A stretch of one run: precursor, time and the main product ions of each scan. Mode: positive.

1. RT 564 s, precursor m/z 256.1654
#Ion m/z,int
256.1654,100
210.1236,80
225.1470,60
184.1080,56
224.1391,14
166.1337,10
197.1157,7
211.1272,5
154.0975,5
226.1514,5
185.1111,3
165.1258,3
88.0760,2

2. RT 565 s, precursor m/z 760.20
#Ion m/z,int
299.0617,100
91.0578,88
285.0094,87
225.0428,60
73.0473,52
223.0635,38
359.0284,28
355.0694,26
281.0509,14
167.0557,12
300.0632,9
227.0222,8
268.9778,7
286.0105,4

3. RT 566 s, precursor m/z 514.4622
#Ion m/z,int
88.0761,100
95.0859,34
109.1013,31
205.1951,30
514.4633,19
149.1324,13
123.1168,11
163.1479,9
81.0704,9
135.1167,9
121.1012,8
70.0658,8
107.0856,6
83.0860,5
191.1792,5
137.1328,5
111.1170,4
219.2101,4
93.0703,4
177.1637,3
203.1795,3

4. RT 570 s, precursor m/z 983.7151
#Ion m/z,int
671.4858,100
335.2191,75
685.4648,64
983.7175,29
672.4890,23
686.4687,15
375.2504,11
95.0844,8
81.0689,7
336.2227,6
93.0688,5
321.2396,5
69.0693,4
121.0996,4
305.2094,4
109.0999,4

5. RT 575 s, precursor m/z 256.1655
#Ion m/z,int
256.1653,100
210.1235,88
225.1469,65
184.1079,64
224.1389,17
166.1339,9
197.1154,8
211.1270,6
226.1509,5
154.0980,4
185.1117,4
88.0759,3

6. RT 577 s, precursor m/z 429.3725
#Ion m/z,int
165.0908,100
57.0706,17
191.1060,13
177.0911,13
71.0859,12
163.1113,12
164.0833,12
205.1219,12
85.1016,8
311.2942,7
149.0959,6
69.0703,6
81.0702,4
109.1012,4
219.1381,4
95.0859,4
91.0579,3
137.0962,3

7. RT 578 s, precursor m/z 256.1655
#Ion m/z,int
256.1654,100
210.1236,86
184.1079,61
225.1469,61
224.1391,15
166.1339,9
197.1158,8
211.1279,6
226.1513,6
154.0970,5
185.1108,4

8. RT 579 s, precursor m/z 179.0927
#Ion m/z,int
137.0821,100
95.0608,22
56.0138,21
97.0400,14
179.0927,10
136.0870,9
138.1023,7
110.0712,6
68.0500,5
120.0555,4
96.0560,4
161.0822,3
162.1024,3
112.0870,3

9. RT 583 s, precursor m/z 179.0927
#Ion m/z,int
137.0820,100
56.0138,32
95.0606,29
97.0399,18
179.0923,14
136.0869,10
138.1022,6
110.0714,6
68.0500,6
120.0558,5
97.0762,5
162.1022,4
56.0501,4
161.0817,3
112.0868,3
138.0863,3

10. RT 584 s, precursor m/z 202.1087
#Ion m/z,int
161.0820,100
120.0557,15
202.1087,12
179.0926,6
121.0638,5
93.0452,5
162.0865,4
79.0296,4
134.0714,4
119.0604,3

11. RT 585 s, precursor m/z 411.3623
#Ion m/z,int
411.3616,100
81.0703,78
83.0859,31
95.0858,21
97.0651,18
69.0704,16
109.1016,12
57.0706,12
71.0860,11
107.0859,11
157.1009,10
107.0493,10
135.1167,9
109.0649,9
55.0548,9
97.1015,9
123.1169,8
163.1479,8
137.1324,7
133.1010,6
93.0704,6
121.1011,6
67.0549,5
85.1015,5
145.1012,3
159.1161,3
175.1119,3
149.1324,3
177.1632,3
147.1164,3
393.3497,3
79.0546,3
82.0735,3
161.0958,2
119.0857,2

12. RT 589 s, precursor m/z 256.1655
#Ion m/z,int
256.1653,100
210.1236,81
225.1468,62
184.1079,54
224.1390,14
166.1338,9
211.1273,8
197.1158,7
226.1503,6
154.0973,5
185.1113,3

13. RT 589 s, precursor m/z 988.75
#Ion m/z,int
353.2295,100
675.5165,61
703.4744,54
988.7574,48
676.5201,43
335.2186,42
704.4772,38
657.5062,25
354.2318,22
658.5115,16
81.0701,8
689.4948,5
336.2216,5
95.0858,5
690.4921,4
109.1012,4
705.4801,4
393.2607,4
353.2728,4
394.2641,3
677.5141,3
83.0858,3
69.0704,3

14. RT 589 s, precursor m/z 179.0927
#Ion m/z,int
137.0821,100
56.0137,27
95.0607,23
97.0400,22
179.0930,16
63.9513,8
63.9475,8
110.0715,8
136.0868,8
161.0820,6
68.0499,6
120.0554,5
162.1026,4
138.1023,4
161.1322,4
96.0557,4

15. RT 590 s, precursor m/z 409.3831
#Ion m/z,int
95.0859,100
109.1013,62
81.0704,60
137.1323,58
121.1013,40
123.1169,37
149.1322,30
135.1168,26
161.1329,18
163.1481,11
133.1015,11
107.0859,10
191.1801,10
189.1633,9
119.0854,9
111.1169,9
69.0705,9
83.0862,8
229.1945,8
93.0703,8
57.0706,7
147.1165,7
177.1647,7
97.1012,6
203.1789,6
231.2109,6
271.2407,6
251.7160,6
71.0859,5
63.9324,5
136.0198,5
71.9324,5
59.9588,4
88.0574,4

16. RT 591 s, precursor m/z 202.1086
#Ion m/z,int
161.0820,100
120.0557,15
202.1082,10
162.0863,6
93.0451,5
79.0295,5
179.0931,4
134.0712,4
121.0633,3

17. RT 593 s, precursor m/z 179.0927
#Ion m/z,int
137.0820,100
95.0607,28
56.0138,24
97.0400,16
179.0928,14
136.0868,8
110.0714,5
161.0820,5
162.1025,4
120.0555,4
96.0558,4
68.0499,4
161.1326,4

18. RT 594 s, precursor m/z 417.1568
#Ion m/z,int
417.1562,100
98.0967,25
151.0753,20
182.1525,6
368.1830,5
344.6729,5
144.0906,5
50.9436,4

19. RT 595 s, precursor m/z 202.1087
#Ion m/z,int
161.0819,100
120.0557,16
202.1087,12
179.0926,7
162.0873,6
93.0451,5
79.0296,4
121.0634,4
134.0713,4
119.0602,3
159.1170,3

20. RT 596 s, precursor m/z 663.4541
#Ion m/z,int
439.2031,100
495.2657,96
383.1406,46
496.2699,16
57.0706,14
440.2066,14
327.0771,8
384.1444,5
551.3276,4
663.4614,4

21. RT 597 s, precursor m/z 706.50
#Ion m/z,int
495.2655,100
439.2030,50
496.2694,15
383.1401,12
551.3278,12
440.2071,6
57.0706,4

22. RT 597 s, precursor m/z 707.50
#Ion m/z,int
495.2656,100
439.2030,54
496.2693,39
440.2061,18
383.1408,13
551.3286,12
57.0700,8
552.3315,5
384.1425,4

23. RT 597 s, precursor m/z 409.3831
#Ion m/z,int
95.0859,100
109.1014,88
121.1013,52
123.1169,52
137.1324,47
81.0704,46
149.1324,35
135.1169,34
107.0857,34
163.1479,27
175.1482,25
111.1170,25
69.0705,24
177.1632,21
191.1800,19
147.1167,19
133.1013,18
409.3851,18
189.1634,17
245.2262,16
161.1323,16
83.0860,14
203.1794,13
217.1953,13
271.2419,12
119.0858,11
93.0704,11
97.1016,11
259.2422,11
257.2259,11
187.1480,11
151.1481,10
285.2584,10
229.1957,10
231.2109,10
243.2110,9

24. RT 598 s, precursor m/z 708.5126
#Ion m/z,int
495.2656,100
496.2690,67
439.2030,53
440.2067,32
383.1406,13
497.2730,12
551.3287,12
552.3326,8
57.0706,7
384.1435,7
441.2090,5

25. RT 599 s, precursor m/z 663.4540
#Ion m/z,int
439.2032,100
495.2657,98
383.1404,42
496.2691,17
57.0706,14
440.2069,12
327.0770,9
551.3292,4
384.1446,4
663.4631,4

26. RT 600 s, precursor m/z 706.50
#Ion m/z,int
495.2656,100
439.2029,54
496.2689,16
383.1396,13
551.3276,13
440.2073,7
57.0705,6

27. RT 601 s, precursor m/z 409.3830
#Ion m/z,int
95.0859,100
137.1323,65
109.1013,59
81.0703,53
121.1012,43
123.1169,42
149.1324,39
135.1167,37
107.0857,29
271.2410,28
161.1324,27
69.0705,26
163.1478,26
147.1171,20
177.1637,20
111.1168,18
133.1011,18
175.1481,16
257.2266,14
119.0855,13
203.1793,12
93.0701,11
189.1637,11
409.3809,10
205.1946,10
191.1789,9
105.0701,8
83.0858,8
97.1013,8
217.1947,8
231.2094,8
245.2266,7
57.0704,7
151.1479,7
259.2419,7
229.1953,7

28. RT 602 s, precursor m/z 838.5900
#Ion m/z,int
181.0945,100
310.1370,95
225.0843,48
624.4221,35
221.0892,23
224.0999,11
152.0312,11
455.3613,11
264.1315,9
625.4230,9
311.1406,8
782.5211,8
182.0974,3

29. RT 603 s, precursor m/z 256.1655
#Ion m/z,int
256.1653,100
210.1236,85
225.1469,62
184.1079,60
224.1389,15
166.1338,9
197.1158,8
211.1266,6
226.1507,5
154.0973,5
88.0760,3
185.1109,3

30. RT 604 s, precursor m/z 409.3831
#Ion m/z,int
95.0859,100
137.1324,71
109.1015,61
149.1323,50
81.0703,47
135.1165,42
123.1170,36
121.1011,33
163.1481,27
107.0856,26
161.1322,24
65.0967,22
175.1476,20
257.2256,19
147.1166,19
119.0855,18
191.1785,17
111.1169,11
203.1795,10
133.1012,10
93.0702,10
271.2415,9
177.1636,9
69.0704,9
83.0859,9
65.0931,8
189.1636,8
97.1014,7
67.0547,7
151.1479,6
231.2118,6
89.0601,6
245.2271,6
57.0704,5
105.0698,5
205.1953,5

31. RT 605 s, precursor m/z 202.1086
#Ion m/z,int
161.0820,100
120.0558,15
202.1082,10
93.0450,6
179.0929,5
79.0295,5
121.0638,4
162.0860,4

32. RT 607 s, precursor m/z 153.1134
#Ion m/z,int
153.1131,100
112.0872,81
136.0868,65
111.0919,34
95.0606,32
110.0715,16
70.0657,14
68.0500,12
85.0765,12
59.0611,11
109.0761,11
111.0804,11
71.0609,11
135.0916,11
97.0761,8
126.1022,7
58.0656,6
83.0606,3
56.0499,3
69.0452,3
122.0714,3
72.0814,3

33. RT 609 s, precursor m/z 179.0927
#Ion m/z,int
137.0820,100
95.0608,31
56.0138,25
97.0399,17
179.0927,15
136.0869,10
110.0717,8
162.1023,8
138.1024,8
68.0500,5
120.0557,5
105.0702,4
161.1325,4

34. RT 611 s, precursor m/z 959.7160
#Ion m/z,int
703.4742,100
959.7167,82
353.2295,76
647.4855,72
335.2191,63
629.4755,42
704.4774,24
648.4841,15
630.4756,9
95.0859,5
354.2313,5
81.0704,5
93.0702,4
121.1013,4
323.2173,4
393.2589,4
85.1016,3
531.3058,3
336.2216,3

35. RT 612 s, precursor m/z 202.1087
#Ion m/z,int
161.0820,100
120.0557,14
202.1083,13
93.0451,6
162.0856,4
179.0924,4
79.0294,4
119.0603,4
121.0636,4
134.0711,3

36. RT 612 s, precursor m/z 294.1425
#Ion m/z,int
205.0946,100
294.1417,31
181.0946,16
206.0980,6
89.9468,4

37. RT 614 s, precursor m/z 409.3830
#Ion m/z,int
95.0858,100
137.1323,68
109.1013,62
81.0704,57
123.1167,41
149.1324,40
121.1011,33
135.1169,30
107.0856,22
163.1478,19
133.1012,19
69.0703,17
161.1320,16
231.2106,10
93.0702,10
177.1633,9
175.1481,8
83.0859,8
189.1632,7
147.1170,7
271.2402,7
217.1938,6
57.0707,6
67.0550,6
111.1168,5
97.1015,5
119.0858,5
283.9229,5
55.0549,4
105.0702,4
138.1356,4
57.0426,4
145.1005,4
164.1515,4

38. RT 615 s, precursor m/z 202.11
#Ion m/z,int
161.0820,100
120.0558,14
202.1090,10
162.0862,5
179.0932,5
79.0296,5
93.0449,4
121.0640,4
134.0710,4

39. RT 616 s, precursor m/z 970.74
#Ion m/z,int
335.2189,100
657.5060,53
970.7491,39
685.4646,36
658.5091,35
686.4664,26
336.2224,24
375.2497,8
95.0860,7
305.2093,7
659.5050,5
81.0703,5
310.1375,5
181.0949,4
109.1012,4
93.0703,4
85.1015,4
687.4701,3
107.0856,3
69.0703,3
317.2078,3
71.0860,3
83.0860,3
121.1014,3

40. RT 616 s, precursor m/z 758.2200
#Ion m/z,int
299.0614,100
91.0578,76
167.0553,58
73.0473,50
359.0281,44
239.0947,31
344.9761,30
225.0428,29
149.0447,27
285.0093,18
281.0503,11
300.0627,10
221.0843,9
355.0702,6
63.9932,5
283.0300,5
360.0293,5
342.9971,5
341.0187,4
114.0738,4
415.0346,4
240.0947,4
63.9894,4
227.0221,3
168.0558,3

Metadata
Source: Euphorbiaceae
Mass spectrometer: Q-Exactive Plus
Preparation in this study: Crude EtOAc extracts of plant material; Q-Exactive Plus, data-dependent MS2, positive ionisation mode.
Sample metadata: setting: New Caledonia; extract: ethyl acetate; method: Q-Exactive Plus, ddMS2, positive mode; material: plant crude extract
Project: New Caledonian Euphorbiaceae part1
Accession: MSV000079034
